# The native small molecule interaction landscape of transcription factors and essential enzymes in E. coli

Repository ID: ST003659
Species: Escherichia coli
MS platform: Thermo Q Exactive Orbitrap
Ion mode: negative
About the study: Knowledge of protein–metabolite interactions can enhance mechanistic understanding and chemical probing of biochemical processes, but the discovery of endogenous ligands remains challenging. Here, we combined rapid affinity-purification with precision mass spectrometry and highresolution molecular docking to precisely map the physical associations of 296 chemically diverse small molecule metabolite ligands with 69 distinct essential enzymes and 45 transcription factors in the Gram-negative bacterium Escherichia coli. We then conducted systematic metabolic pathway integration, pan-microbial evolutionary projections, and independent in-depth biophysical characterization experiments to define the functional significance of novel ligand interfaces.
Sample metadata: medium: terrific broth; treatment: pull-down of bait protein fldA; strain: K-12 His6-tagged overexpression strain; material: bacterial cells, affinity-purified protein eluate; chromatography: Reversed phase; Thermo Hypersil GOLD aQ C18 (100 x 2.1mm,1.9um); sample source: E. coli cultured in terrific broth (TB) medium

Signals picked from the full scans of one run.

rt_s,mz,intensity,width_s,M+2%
71,248.913,8.3e4,12,-
71,469.858,8.0e4,8,-
72,378.885,8.0e4,13,-
72,397.362,7.3e4,9,-
74,166.039,6.6e4,30,-
75,354.859,5.6e4,7,-
75,267.123,5.0e4,23,-
76,199.954,9.4e4,15,-
76,147.019,8.8e4,430,-
76,161.117,6.6e4,28,-
76,185.970,5.6e4,16,-
77,111.019,5.0e4,398,-
78,373.884,9.9e4,13,-
78,132.899,8.5e4,13,-
78,137.890,6.2e4,13,-
78,203.092,5.3e4,40,-
78,179.091,4.3e4,21,-
78,167.037,4.1e4,12,-
80,350.838,4.5e4,25,-
81,284.867,8.9e4,37,-
81,260.892,4.7e4,17,-
81,127.896,4.2e4,21,-
82,390.831,7.1e4,21,-
83,123.007,3.3e4,355,-
83,113.034,3.1e4,83,-
84,110.035,3.1e4,17,-
86,178.902,1.1e5,52,-
86,111.007,4.2e4,355,-
86,225.007,3.8e4,27,-
86,134.046,3.6e4,33,-
86,166.043,2.2e4,24,-
87,119.034,6.2e4,45,-
88,244.874,9.4e4,41,-
88,149.044,3.1e4,59,-
88,202.071,2.5e4,20,-
88,218.895,2.5e4,30,-
89,201.095,2.1e4,12,-
90,147.029,6.9e4,33,-
90,156.920,5.5e4,66,-
90,329.288,2.8e4,226,-
90,331.283,2.4e4,7,-
90,261.097,2.1e4,9,-
90,234.157,2.1e4,9,-
90,171.029,2.1e4,11,-
90,225.076,1.9e4,10,-
92,219.087,5.1e4,22,-
92,245.102,5.0e4,22,-
92,259.118,4.7e4,22,-
92,217.071,4.4e4,24,-
92,184.060,4.1e4,29,-
92,247.082,3.3e4,21,-
92,114.055,3.1e4,343,-
92,275.113,2.8e4,15,-
92,228.087,2.4e4,10,-
92,245.066,2.0e4,11,-
93,277.129,9.7e4,17,-
93,289.129,4.8e4,22,-
93,203.055,4.7e4,22,-
93,261.134,3.6e4,13,-
93,325.293,2.3e4,291,-
93,212.834,2.3e4,6,-
93,216.087,1.8e4,10,-
93,144.073,1.8e4,8,-
94,169.848,2.6e4,18,-
94,140.984,2.0e4,6,-
95,126.091,4.9e4,18,-
95,156.954,1.9e4,25,-
95,255.087,1.9e4,11,-
97,170.081,1.3e5,16,-
97,198.040,5.8e4,16,-
97,228.124,2.3e4,11,-
98,152.034,4.8e4,20,-
98,168.029,3.1e4,24,-
98,174.949,1.9e4,210,-
99,146.081,3.5e4,344,-
101,214.942,1.8e4,10,-
101,526.828,1.7e4,10,-
101,109.039,1.5e4,13,-
101,323.882,1.4e4,11,-
102,979.666,1.7e4,6,-
103,165.091,1.9e4,54,-
104,330.308,1.4e4,11,-
106,417.861,2.1e4,20,-
106,314.899,1.6e4,9,-
106,149.081,1.5e4,8,-
107,209.081,1.5e4,5,-
109,237.134,2.0e4,222,-
109,283.191,1.7e4,19,-
111,195.138,1.8e4,243,-
111,215.164,1.8e4,164,-
111,239.059,1.5e4,76,-
111,117.045,1.5e4,73,-
112,192.960,3.0e4,293,-
112,234.932,2.3e4,43,-
112,579.810,1.9e4,9,-
112,1381.969,1.8e4,96,-
112,283.118,1.3e4,24,-
113,638.770,1.4e4,24,-
115,306.859,2.3e4,83,-
115,150.063,1.4e4,31,-
